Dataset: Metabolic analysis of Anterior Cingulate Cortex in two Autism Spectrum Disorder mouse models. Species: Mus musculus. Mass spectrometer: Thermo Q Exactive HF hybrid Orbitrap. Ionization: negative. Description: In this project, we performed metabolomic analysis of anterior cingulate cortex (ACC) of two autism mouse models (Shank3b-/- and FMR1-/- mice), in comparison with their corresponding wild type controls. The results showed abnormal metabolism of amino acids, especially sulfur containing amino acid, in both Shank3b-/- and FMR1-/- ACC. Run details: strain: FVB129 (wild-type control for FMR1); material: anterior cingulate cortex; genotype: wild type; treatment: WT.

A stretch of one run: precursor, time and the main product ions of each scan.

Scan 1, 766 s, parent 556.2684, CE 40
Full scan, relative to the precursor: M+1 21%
ProductMz	Abund [%]
506.3694	40
354.0070	39
302.2871	100
251.7168	35
225.1907	35

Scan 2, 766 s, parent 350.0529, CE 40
ProductMz	Abund [%]
219.0275	100
218.0304	72
161.0927	57
68.0216	51

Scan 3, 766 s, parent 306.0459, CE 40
ProductMz	Abund [%]
306.0441	25
289.0341	9
288.0355	100
262.0395	16
244.0276	12
205.1311	8
175.0213	72
174.0247	93
131.0138	24
130.0176	14

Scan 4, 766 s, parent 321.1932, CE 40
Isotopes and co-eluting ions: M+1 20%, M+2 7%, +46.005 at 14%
ProductMz	Abund [%]
321.1927	100
305.1620	6
303.1823	48
287.1503	6
152.9686	4
150.9894	10
134.9945	4
94.9809	10
76.9703	45
74.9908	4

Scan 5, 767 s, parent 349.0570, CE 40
ProductMz	Abund [%]
300.2248	76
258.0691	85
158.0056	73
129.9078	85
73.0721	100
63.9299	60

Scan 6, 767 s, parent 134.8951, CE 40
ProductMz	Abund [%]
134.8950	100
99.9261	6

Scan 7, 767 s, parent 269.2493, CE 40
ProductMz	Abund [%]
269.2498	100
225.1860	26

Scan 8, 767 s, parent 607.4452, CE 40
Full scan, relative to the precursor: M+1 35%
ProductMz	Abund [%]
607.4445	100
337.0937	20
319.7880	19
302.2894	52
112.9022	20
85.0300	28
59.0086	17

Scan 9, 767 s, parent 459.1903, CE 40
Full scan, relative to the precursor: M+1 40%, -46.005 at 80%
ProductMz	Abund [%]
175.5763	66
154.9473	100
133.1085	62
102.1851	61
84.3706	58
74.2810	55
68.1308	55
54.6537	58

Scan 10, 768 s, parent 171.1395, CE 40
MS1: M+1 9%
ProductMz	Abund [%]
171.1742	1
171.1665	1
171.1394	100
171.1053	4
171.0202	2

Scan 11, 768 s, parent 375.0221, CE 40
ProductMz	Abund [%]
375.0244	100
250.0913	41
235.9540	54
142.9258	55
119.1331	44
95.8692	46
87.9471	49
59.0140	77

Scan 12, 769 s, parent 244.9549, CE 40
ProductMz	Abund [%]
244.9551	47
143.9250	8
142.9253	100
141.9296	3

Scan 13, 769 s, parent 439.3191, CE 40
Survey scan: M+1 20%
ProductMz	Abund [%]
302.3181	69
302.2759	95
278.7719	40
262.2993	36
91.0510	33
89.0860	42
59.0139	100

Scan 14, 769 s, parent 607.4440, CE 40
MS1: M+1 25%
ProductMz	Abund [%]
607.4369	100
303.0422	51
295.1696	48
112.9785	47
69.9579	48
52.9764	48

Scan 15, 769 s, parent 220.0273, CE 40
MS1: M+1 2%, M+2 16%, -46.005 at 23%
ProductMz	Abund [%]
220.0273	100
202.8511	4
202.0169	4
176.0204	3
143.9252	5
142.9256	2
118.9255	3
117.9292	4
89.0026	9
88.0060	4

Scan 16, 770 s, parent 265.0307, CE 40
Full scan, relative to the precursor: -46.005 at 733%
ProductMz	Abund [%]
265.0304	28
247.0207	8
221.0235	21
142.9250	9
133.0095	100
131.0145	19
103.8586	5

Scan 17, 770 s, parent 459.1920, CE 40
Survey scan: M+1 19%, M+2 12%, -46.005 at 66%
ProductMz	Abund [%]
305.8996	71
302.2949	100
286.0956	72
154.9473	100
147.1450	76

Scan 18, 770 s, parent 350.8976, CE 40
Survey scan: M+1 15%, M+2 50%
ProductMz	Abund [%]
350.8983	4
336.8049	3
306.9475	5
306.9076	100
302.2899	6
270.9312	10
219.0271	3

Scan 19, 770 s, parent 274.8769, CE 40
ProductMz	Abund [%]
260.8621	43
257.0493	9
242.8502	22
231.0484	8
183.0691	6
144.0329	16
142.9252	100
131.0138	19
130.0176	44
129.0211	14

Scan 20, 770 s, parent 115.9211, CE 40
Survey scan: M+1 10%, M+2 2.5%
ProductMz	Abund [%]
115.9210	100
100.9265	1
99.9261	40

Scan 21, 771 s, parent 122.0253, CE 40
ProductMz	Abund [%]
122.0250	93
95.0148	20
94.0303	100
66.0351	32

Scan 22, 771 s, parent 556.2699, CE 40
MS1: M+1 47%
ProductMz	Abund [%]
556.2725	90
535.1980	91
338.1640	84
150.1254	100
57.9443	76
55.0073	83

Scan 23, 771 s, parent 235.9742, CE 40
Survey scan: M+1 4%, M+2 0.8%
ProductMz	Abund [%]
235.9739	5
208.9505	3
191.9845	7
60.0174	2
59.0140	100

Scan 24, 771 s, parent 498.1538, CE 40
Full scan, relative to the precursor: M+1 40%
ProductMz	Abund [%]
456.1396	100
438.1303	85
281.8108	83
163.2007	87
82.9962	74
56.9194	78

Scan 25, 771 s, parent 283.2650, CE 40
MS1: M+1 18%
ProductMz	Abund [%]
283.2650	100
239.2019	3

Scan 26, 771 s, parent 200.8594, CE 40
ProductMz	Abund [%]
200.8597	72
100.9261	4
99.9261	100

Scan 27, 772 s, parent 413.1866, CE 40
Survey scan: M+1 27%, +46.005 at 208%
ProductMz	Abund [%]
302.2833	24
265.7137	9
231.9189	8
168.9636	100
154.9477	23
147.8791	9
122.0385	11
90.0366	9

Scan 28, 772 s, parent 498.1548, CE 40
ProductMz	Abund [%]
456.1422	100
302.2839	50
239.9678	45
111.9604	42

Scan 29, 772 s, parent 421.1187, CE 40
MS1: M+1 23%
ProductMz	Abund [%]
421.1182	100
285.0213	28
218.0016	27
213.2234	25

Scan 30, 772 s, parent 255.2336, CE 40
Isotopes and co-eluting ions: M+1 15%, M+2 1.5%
ProductMz	Abund [%]
255.2337	100
63.8079	1

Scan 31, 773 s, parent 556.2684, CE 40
ProductMz	Abund [%]
556.2705	99
302.3049	100
248.9736	62
210.2115	76

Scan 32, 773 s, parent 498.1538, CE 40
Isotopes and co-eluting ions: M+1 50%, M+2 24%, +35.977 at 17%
ProductMz	Abund [%]
456.1406	100
150.1016	30
149.1317	40
88.0242	38

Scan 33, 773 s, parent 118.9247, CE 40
ProductMz	Abund [%]
118.9246	100
101.9243	4
101.0082	1
99.9259	2

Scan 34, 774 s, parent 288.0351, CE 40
ProductMz	Abund [%]
288.0355	100
198.6100	11
165.4837	12
149.1265	13
145.3089	10
142.9251	20
101.6016	10
79.3438	13
72.7077	9
54.6521	10

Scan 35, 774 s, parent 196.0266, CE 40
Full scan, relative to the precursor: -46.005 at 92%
ProductMz	Abund [%]
178.0165	42
176.0202	85
133.0096	72
132.0133	100

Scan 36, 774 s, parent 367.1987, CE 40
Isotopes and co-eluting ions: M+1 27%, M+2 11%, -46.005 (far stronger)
ProductMz	Abund [%]
342.8094	77
316.7446	70
142.9253	84
138.1609	72
116.9287	100

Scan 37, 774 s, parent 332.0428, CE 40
ProductMz	Abund [%]
332.0428	50
314.0320	68
288.0350	56
199.8911	26
142.9257	100
69.0374	25
62.9742	23

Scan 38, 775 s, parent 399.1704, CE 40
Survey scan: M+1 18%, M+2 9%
ProductMz	Abund [%]
399.1717	11
383.1393	3
381.1586	4
302.2888	3
172.9586	8
154.9478	100

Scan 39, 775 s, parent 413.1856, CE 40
ProductMz	Abund [%]
402.6632	12
168.9637	100
154.9483	23
145.9598	8
140.0641	9
116.9287	20
115.9210	14
81.0862	10

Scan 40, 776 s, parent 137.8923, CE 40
ProductMz	Abund [%]
137.8919	100
73.8894	10
61.2888	11
52.5620	12

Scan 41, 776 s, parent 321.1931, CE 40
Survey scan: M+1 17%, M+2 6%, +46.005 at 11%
ProductMz	Abund [%]
321.1930	100
305.1607	7
303.1821	45
287.1508	7
152.9687	3
150.9894	8
134.9943	4
94.9809	10
76.9703	47
74.9910	4

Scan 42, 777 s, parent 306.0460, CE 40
ProductMz	Abund [%]
306.0450	31
302.2892	10
288.0354	100
244.0292	11
175.0209	99
174.0240	95
131.0140	36
130.0172	21
54.9246	7
50.9590	7

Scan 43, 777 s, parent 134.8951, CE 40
ProductMz	Abund [%]
134.8951	100
99.9262	6

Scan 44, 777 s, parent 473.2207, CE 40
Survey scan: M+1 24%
ProductMz	Abund [%]
262.8678	73
251.7518	72
136.9846	74
132.0479	68
59.0140	100
56.0716	61

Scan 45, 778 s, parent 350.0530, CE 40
ProductMz	Abund [%]
332.0411	100
279.8503	60
219.0276	82
128.0300	76

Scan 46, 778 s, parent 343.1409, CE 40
ProductMz	Abund [%]
343.1393	65
280.1676	13
221.9661	15
177.9035	35
165.2046	14
142.9253	100
141.9293	50
99.9263	27
73.0727	12

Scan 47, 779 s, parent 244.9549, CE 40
ProductMz	Abund [%]
244.9553	50
143.9248	10
142.9253	100

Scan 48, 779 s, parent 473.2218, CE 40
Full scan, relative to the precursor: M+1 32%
ProductMz	Abund [%]
272.1329	90
126.6635	94
68.7184	90
68.6407	84
66.0148	94
63.8128	84
63.2910	77
61.6550	84
54.3375	100
52.9828	86

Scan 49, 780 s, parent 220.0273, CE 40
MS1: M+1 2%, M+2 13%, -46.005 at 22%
ProductMz	Abund [%]
220.0272	100
202.8522	3
202.0177	2
176.0204	2
143.9253	5
118.9258	3
117.9294	3
89.0027	9
88.0062	3
87.0069	2

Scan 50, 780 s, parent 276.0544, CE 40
ProductMz	Abund [%]
276.0539	48
261.8635	14
243.8511	10
232.0475	29
145.0300	45
144.0330	47
143.9249	17
142.9252	19
131.0140	100
130.0176	93

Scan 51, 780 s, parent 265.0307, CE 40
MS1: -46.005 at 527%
ProductMz	Abund [%]
265.0317	32
247.0194	7
221.0232	23
142.9254	11
134.0091	6
133.0096	100
132.0137	6
131.0144	16
129.9063	5
61.9683	5

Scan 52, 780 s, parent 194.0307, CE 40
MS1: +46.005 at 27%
ProductMz	Abund [%]
130.0182	78
123.5169	64
98.7163	72
59.0142	100

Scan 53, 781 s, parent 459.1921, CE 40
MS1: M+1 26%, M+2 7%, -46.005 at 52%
ProductMz	Abund [%]
280.7518	53
276.9236	52
243.2693	54
161.1170	45
154.9479	100
57.0346	50

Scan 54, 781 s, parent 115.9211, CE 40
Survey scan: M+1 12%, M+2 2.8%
ProductMz	Abund [%]
115.9210	100
100.9264	1
99.9261	41

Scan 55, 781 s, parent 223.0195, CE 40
ProductMz	Abund [%]
223.0208	100
179.0136	13
164.0685	10
89.0026	12

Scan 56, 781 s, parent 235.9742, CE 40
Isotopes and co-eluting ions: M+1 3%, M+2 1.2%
ProductMz	Abund [%]
235.9741	5
208.9510	3
191.9845	8
59.0140	100

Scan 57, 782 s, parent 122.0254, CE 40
ProductMz	Abund [%]
122.0249	88
108.9959	19
94.0301	100
91.9099	18
66.0351	38

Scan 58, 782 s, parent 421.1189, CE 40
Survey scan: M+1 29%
ProductMz	Abund [%]
421.1176	100
302.2867	60
251.9215	25
248.1981	22
139.8871	22
71.8782	15

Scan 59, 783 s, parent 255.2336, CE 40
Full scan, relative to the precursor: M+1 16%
ProductMz	Abund [%]
255.2337	100
63.8078	1

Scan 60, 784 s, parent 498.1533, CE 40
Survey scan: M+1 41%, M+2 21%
ProductMz	Abund [%]
456.1405	100
339.9576	35
321.1159	35
302.2935	56
256.0338	35
96.8913	30
80.9722	31

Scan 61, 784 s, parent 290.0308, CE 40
ProductMz	Abund [%]
290.0313	100
131.0129	33
87.8818	24

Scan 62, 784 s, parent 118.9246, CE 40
ProductMz	Abund [%]
118.9246	100
103.9937	1
102.9306	1
101.9243	3
99.9263	1

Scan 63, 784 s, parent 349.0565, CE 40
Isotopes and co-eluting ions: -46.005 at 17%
ProductMz	Abund [%]
304.9109	100
255.0035	55
219.0282	63
217.0104	52
193.1568	60

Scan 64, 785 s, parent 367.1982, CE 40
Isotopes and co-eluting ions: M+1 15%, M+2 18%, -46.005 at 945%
ProductMz	Abund [%]
354.0008	100
78.9946	92
58.9590	82

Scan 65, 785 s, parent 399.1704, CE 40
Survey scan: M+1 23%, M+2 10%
ProductMz	Abund [%]
399.1701	12
381.1581	4
172.9578	9
154.9478	100

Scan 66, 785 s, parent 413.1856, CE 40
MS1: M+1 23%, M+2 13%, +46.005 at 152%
ProductMz	Abund [%]
413.1833	9
403.7200	7
186.9738	7
168.9635	100
154.9478	26
64.0491	6

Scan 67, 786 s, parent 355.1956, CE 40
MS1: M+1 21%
ProductMz	Abund [%]
355.1961	100
279.8149	4
183.0126	39
91.0789	3

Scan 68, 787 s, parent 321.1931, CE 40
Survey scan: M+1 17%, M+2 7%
ProductMz	Abund [%]
321.1928	100
305.1615	8
303.1823	43
287.1509	6
152.9684	3
150.9893	9
134.9945	4
94.9809	7
76.9703	43
74.9910	4

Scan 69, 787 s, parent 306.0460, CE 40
ProductMz	Abund [%]
306.0437	32
288.0355	100
270.1967	7
262.0387	11
244.0291	7
175.0211	67
174.0244	86
131.0139	21
130.0177	12
94.9440	7

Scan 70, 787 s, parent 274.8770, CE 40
ProductMz	Abund [%]
260.8626	40
242.8505	26
234.9564	7
231.0511	10
224.8797	7
144.0327	18
142.9252	100
131.0137	16
130.0175	47
129.0215	18

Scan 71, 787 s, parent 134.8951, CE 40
ProductMz	Abund [%]
134.8950	100
117.9190	1
99.9262	6

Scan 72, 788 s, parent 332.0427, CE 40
ProductMz	Abund [%]
332.0432	56
314.0314	48
302.2868	36
288.0352	31
212.0735	25
142.9253	100
141.9288	31
54.0288	23

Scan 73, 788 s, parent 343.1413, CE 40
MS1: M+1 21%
ProductMz	Abund [%]
343.1402	100
177.9035	49
176.8960	18
173.8195	14
172.9567	14
152.1977	15
142.9258	84
141.9292	48
115.9199	16
99.9262	33

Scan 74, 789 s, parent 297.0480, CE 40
ProductMz	Abund [%]
297.0476	100
281.0169	10
264.9849	30
149.0103	73
127.1559	7
116.9289	11
61.9299	7

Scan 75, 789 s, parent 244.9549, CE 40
ProductMz	Abund [%]
244.9554	52
143.9251	10
142.9253	100
141.9288	2

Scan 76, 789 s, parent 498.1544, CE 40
ProductMz	Abund [%]
456.1408	100
438.1312	72
335.9907	30
80.9988	35
76.9158	33

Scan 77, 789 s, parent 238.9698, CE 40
ProductMz	Abund [%]
223.0286	32
195.1558	9
194.9070	10
170.9930	9
164.0381	9
116.9289	19
87.9352	8
59.0140	100

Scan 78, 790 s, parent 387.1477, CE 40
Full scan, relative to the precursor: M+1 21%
ProductMz	Abund [%]
387.1481	75
343.1403	48
261.0102	28
218.2228	25
116.9291	100
59.0140	29

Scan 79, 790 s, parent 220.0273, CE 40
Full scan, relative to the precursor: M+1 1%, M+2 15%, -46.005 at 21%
ProductMz	Abund [%]
220.0273	100
202.8514	3
202.0173	3
143.9255	4
142.9258	2
118.9251	2
117.9291	4
89.0025	8
88.0059	4
55.0067	2

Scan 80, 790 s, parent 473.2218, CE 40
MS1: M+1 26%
ProductMz	Abund [%]
320.9561	89
202.9753	86
110.8504	96
76.8902	93
59.0140	100

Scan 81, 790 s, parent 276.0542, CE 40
ProductMz	Abund [%]
276.0530	43
261.8626	14
233.0430	13
232.0468	29
145.0302	40
144.0334	27
143.9257	20
142.9253	14
131.0140	100
130.0177	80

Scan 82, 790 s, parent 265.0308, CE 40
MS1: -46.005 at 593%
ProductMz	Abund [%]
265.0325	23
247.0196	8
245.0253	5
221.0246	21
142.9252	7
133.0096	100
131.0138	15
103.9497	4
66.0348	4

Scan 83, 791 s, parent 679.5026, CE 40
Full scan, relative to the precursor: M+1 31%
ProductMz	Abund [%]
679.5020	100
458.0154	37
406.0509	28
285.1782	28
229.2650	28
196.9234	31
171.0607	29
121.0187	29
104.8921	34
85.0297	49

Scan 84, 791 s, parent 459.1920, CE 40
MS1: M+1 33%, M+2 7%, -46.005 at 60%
ProductMz	Abund [%]
302.3034	69
242.3038	33
154.9475	100
122.8971	34
65.9869	31
53.0358	34

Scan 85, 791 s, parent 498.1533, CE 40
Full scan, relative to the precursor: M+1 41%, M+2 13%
ProductMz	Abund [%]
490.7903	22
456.1447	100
447.9835	23
438.1346	49
302.2932	33
235.8286	20
172.9585	28

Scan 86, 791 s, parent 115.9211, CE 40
ProductMz	Abund [%]
115.9210	100
100.9262	1
99.9261	40

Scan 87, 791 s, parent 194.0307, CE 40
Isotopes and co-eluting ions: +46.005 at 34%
ProductMz	Abund [%]
176.8963	54
172.9566	51
131.0145	100
130.0183	55
74.8799	43
59.0139	92

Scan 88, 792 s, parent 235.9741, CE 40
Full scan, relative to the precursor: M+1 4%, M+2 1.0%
ProductMz	Abund [%]
235.9743	5
208.9508	3
191.9844	8
59.0140	100

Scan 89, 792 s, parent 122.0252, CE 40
ProductMz	Abund [%]
122.0248	100
112.1030	18
108.9964	19
94.0299	94
66.0349	43

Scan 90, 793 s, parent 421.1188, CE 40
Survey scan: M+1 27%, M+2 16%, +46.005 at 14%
ProductMz	Abund [%]
421.1192	100
352.1281	15
302.3105	30
302.2704	32
251.9219	24
237.8709	21
201.1339	16
177.9032	16
132.8731	17
65.0266	16

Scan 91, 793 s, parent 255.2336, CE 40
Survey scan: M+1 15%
ProductMz	Abund [%]
255.3003	1
255.2337	100
255.1712	1

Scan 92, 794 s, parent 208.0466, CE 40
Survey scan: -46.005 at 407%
ProductMz	Abund [%]
178.9119	75
172.9558	20
85.9227	18
59.0141	100

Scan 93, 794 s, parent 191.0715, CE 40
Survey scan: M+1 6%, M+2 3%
ProductMz	Abund [%]
159.0454	46
148.9395	44
89.9261	15
59.0140	100

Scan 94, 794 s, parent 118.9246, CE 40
ProductMz	Abund [%]
118.9246	100
101.9245	4
99.9264	2
90.9383	1

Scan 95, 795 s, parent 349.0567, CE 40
ProductMz	Abund [%]
227.2497	23
218.0312	38
143.1260	21
80.9655	100

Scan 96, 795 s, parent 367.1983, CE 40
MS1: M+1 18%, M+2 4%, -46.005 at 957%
ProductMz	Abund [%]
294.0251	55
161.1306	43
142.9253	100

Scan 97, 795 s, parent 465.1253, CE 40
ProductMz	Abund [%]
465.1298	100
421.1198	60
408.1395	52
130.1452	48
68.0728	44

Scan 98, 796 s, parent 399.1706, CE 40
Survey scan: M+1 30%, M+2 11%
ProductMz	Abund [%]
399.1711	11
381.1595	3
172.9581	8
154.9478	100

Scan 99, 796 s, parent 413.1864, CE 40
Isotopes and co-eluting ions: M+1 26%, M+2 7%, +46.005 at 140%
ProductMz	Abund [%]
413.1854	8
365.1250	5
308.6824	4
300.8024	3
296.8531	3
186.9744	8
168.9637	100
154.9479	23
94.0158	4

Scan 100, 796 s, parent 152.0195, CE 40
ProductMz	Abund [%]
152.0197	13
133.0097	39
132.0134	100
